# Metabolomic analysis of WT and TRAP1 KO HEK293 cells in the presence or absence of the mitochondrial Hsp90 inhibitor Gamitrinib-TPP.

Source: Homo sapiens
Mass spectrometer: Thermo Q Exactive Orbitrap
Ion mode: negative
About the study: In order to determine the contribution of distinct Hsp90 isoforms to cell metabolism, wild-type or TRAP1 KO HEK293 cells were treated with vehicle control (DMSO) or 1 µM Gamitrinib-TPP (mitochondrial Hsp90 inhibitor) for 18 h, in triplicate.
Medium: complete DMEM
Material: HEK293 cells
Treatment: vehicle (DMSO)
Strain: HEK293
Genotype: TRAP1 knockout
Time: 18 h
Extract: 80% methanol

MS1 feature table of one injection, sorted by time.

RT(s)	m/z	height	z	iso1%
613	301.122	1.2e5	-	-
613	97.030	8.0e4	-	-
613	577.207	7.6e4	-	-
613	249.121	6.6e4	-	-
613	440.128	5.2e4	-	-
613	130.057	5.2e4	-	-
613	329.061	4.7e4	-	-
614	118.055	3.1e5	-	-
614	424.154	2.6e5	-	-
614	118.045	1.6e5	-	-
614	179.049	1.4e5	-	-
614	287.077	1.3e5	-	-
614	118.084	1.3e5	-	-
614	118.017	1.2e5	-	-
614	135.045	1.2e5	-	-
614	305.104	1.0e5	-	-
614	74.530	1.0e5	-	-
614	506.156	7.0e4	-	-
614	133.014	6.0e4	-	-
614	232.065	5.9e4	-	-
615	353.105	2.0e5	-	-
615	221.067	1.1e5	-	-
615	276.040	8.0e4	-	-
615	221.025	6.6e4	-	-
615	203.029	6.3e4	-	-
615	565.196	4.3e4	-	-
615	107.035	4.2e4	-	-
615	362.008	4.2e4	-	-
615	369.079	4.1e4	-	-
615	207.051	3.5e4	-	-
615	858.944	3.5e4	-	-
616	307.114	2.9e5	-	-
616	298.132	2.4e5	-	-
616	412.143	1.6e5	-	-
616	435.108	8.0e4	-	-
616	430.156	6.6e4	-	-
616	142.025	6.4e4	-	-
616	179.014	5.0e4	-	-
616	298.087	4.7e4	-	-
616	376.091	4.5e4	-	-
616	375.088	4.2e4	-	-
618	298.128	2.1e5	-	-
618	154.087	1.5e5	-	-
618	298.137	1.2e5	-	-
618	154.067	7.8e4	-	-
618	297.981	5.2e4	-	-
618	215.092	4.7e4	-	-
618	136.052	4.4e4	-	-
618	178.994	4.2e4	-	-
618	162.077	4.0e4	-	-
619	215.010	3.0e5	-	-
619	108.012	2.7e5	-	-
619	118.018	1.3e5	-	-
619	170.043	1.2e5	-	-
619	118.086	1.2e5	-	-
619	197.097	6.1e4	-	-
619	191.067	6.1e4	-	-
619	494.146	5.6e4	-	-
619	214.039	5.3e4	-	-
619	298.031	5.0e4	-	-
619	167.046	3.4e4	-	-
620	176.010	2.8e5	-	-
620	341.094	1.8e5	-	-
620	216.029	1.3e5	-	-
620	124.003	1.1e5	-	-
620	364.061	9.2e4	-	-
620	178.007	8.3e4	-	-
620	293.016	6.6e4	-	-
620	186.038	6.4e4	-	-
620	202.083	6.0e4	-	-
620	377.105	5.3e4	-	-
620	239.040	4.6e4	-	-
620	139.051	3.0e4	-	-
621	236.065	3.1e5	-	-
621	155.059	1.7e5	-	-
621	331.113	1.0e5	-	-
621	304.039	7.5e4	-	-
621	294.013	7.0e4	-	-
621	423.097	6.6e4	-	-
621	238.010	6.4e4	-	-
621	222.036	5.9e4	-	-
621	318.068	5.2e4	-	-
621	159.030	5.0e4	-	-
621	281.073	4.7e4	-	-
621	127.004	4.6e4	-	-
621	202.072	4.3e4	-	-
621	275.065	4.3e4	-	-
621	309.132	3.4e4	-	-
621	90.045	3.1e4	-	-
621	140.010	2.8e4	-	-
622	158.043	1.1e5	-	-
622	305.023	7.2e4	-	-
622	176.044	6.5e4	-	-
622	184.028	4.7e4	-	-
622	261.064	4.4e4	-	-
622	265.148	4.3e4	-	-
622	138.988	3.8e4	-	-
622	151.026	3.4e4	-	-
622	178.973	3.2e4	-	-
622	233.155	3.1e4	-	-
622	140.047	2.7e4	-	-
622	215.056	2.6e4	-	-
624	211.001	2.8e5	-	-
624	249.053	1.7e5	-	-
624	285.064	1.1e5	-	-
624	212.021	8.4e4	-	-
624	331.056	6.1e4	-	-
624	141.012	5.0e4	-	-
624	258.047	4.4e4	-	-
624	311.169	4.0e4	-	-
624	311.098	3.1e4	-	-
624	168.067	2.5e4	-	-
625	265.048	2.6e5	-	-
625	182.032	1.7e5	-	-
625	116.929	1.1e5	-	-
625	328.027	1.1e5	-	-
625	272.019	7.3e4	-	-
625	277.059	7.0e4	-	-
625	254.961	6.4e4	-	-
625	369.994	6.3e4	-	-
625	184.061	6.1e4	-	-
625	189.077	5.5e4	-	-
625	233.978	5.3e4	-	-
625	181.010	3.7e4	-	-
625	154.026	3.2e4	-	-
625	103.004	2.5e4	-	-
626	255.009	3.1e5	-	-
626	173.957	2.3e5	-	-
626	301.059	2.2e5	-	-
626	281.978	1.9e5	-	-
626	174.955	1.6e5	-	-
626	140.986	1.4e5	-	-
626	288.014	1.1e5	-	-
626	347.051	6.5e4	-	-
626	166.014	5.1e4	-	-
626	337.012	4.9e4	-	-
626	221.984	4.6e4	-	-
626	243.966	4.1e4	-	-
626	234.976	3.5e4	-	-
626	93.029	2.9e4	-	-
627	232.925	2.2e5	-	-
627	402.006	7.4e4	-	-
627	164.000	5.7e4	-	-
627	436.113	5.1e4	-	-
627	220.887	2.9e4	-	-
628	375.950	3.0e5	-	-
628	156.001	2.8e5	-	-
628	194.906	2.1e5	-	-
628	292.036	2.1e5	-	-
628	136.991	1.8e5	-	-
628	170.997	1.6e5	-	-
628	298.972	1.5e5	-	-
628	299.969	1.3e5	-	-
628	165.971	1.1e5	-	-
628	159.066	1.0e5	-	-
628	263.114	6.8e4	-	-
628	208.985	6.6e4	-	-
628	233.103	6.6e4	-	-
628	124.991	4.4e4	-	-
628	174.992	3.4e4	-	-
628	168.030	3.1e4	-	-
628	129.970	2.7e4	-	-
630	215.024	1.2e5	-	-
630	312.968	6.4e4	-	-
630	82.030	3.4e4	-	-
631	279.077	2.6e5	-	-
631	79.957	2.3e5	-	-
631	215.044	1.4e5	-	-
631	330.959	1.2e5	-	-
631	386.921	1.1e5	-	-
631	408.045	1.0e5	-	-
631	388.918	7.5e4	-	-
631	433.974	7.0e4	-	-
631	793.057	5.5e4	-	-
631	419.996	5.4e4	-	-
631	344.936	5.4e4	-	-
631	244.983	4.7e4	-	-
631	163.040	4.5e4	-	-
631	273.008	4.3e4	-	-
631	165.031	2.7e4	-	-
632	273.000	3.0e5	-	-
632	328.963	2.7e5	-	-
632	521.033	2.5e5	-	-
632	543.015	2.2e5	-	-
632	499.052	1.7e5	-	-
632	396.019	1.3e5	-	-
632	375.108	1.1e5	-	-
632	646.054	1.0e5	-	-
632	161.057	8.8e4	-	-
632	401.130	8.3e4	-	-
632	325.125	8.2e4	-	-
632	668.035	6.9e4	-	-
632	341.109	6.5e4	-	-
632	690.021	6.2e4	-	-
632	815.038	4.9e4	-	-
632	297.883	4.7e4	-	-
632	325.184	4.5e4	-	-
632	187.061	4.4e4	-	-
632	115.023	4.3e4	-	-
632	111.031	3.7e4	-	-
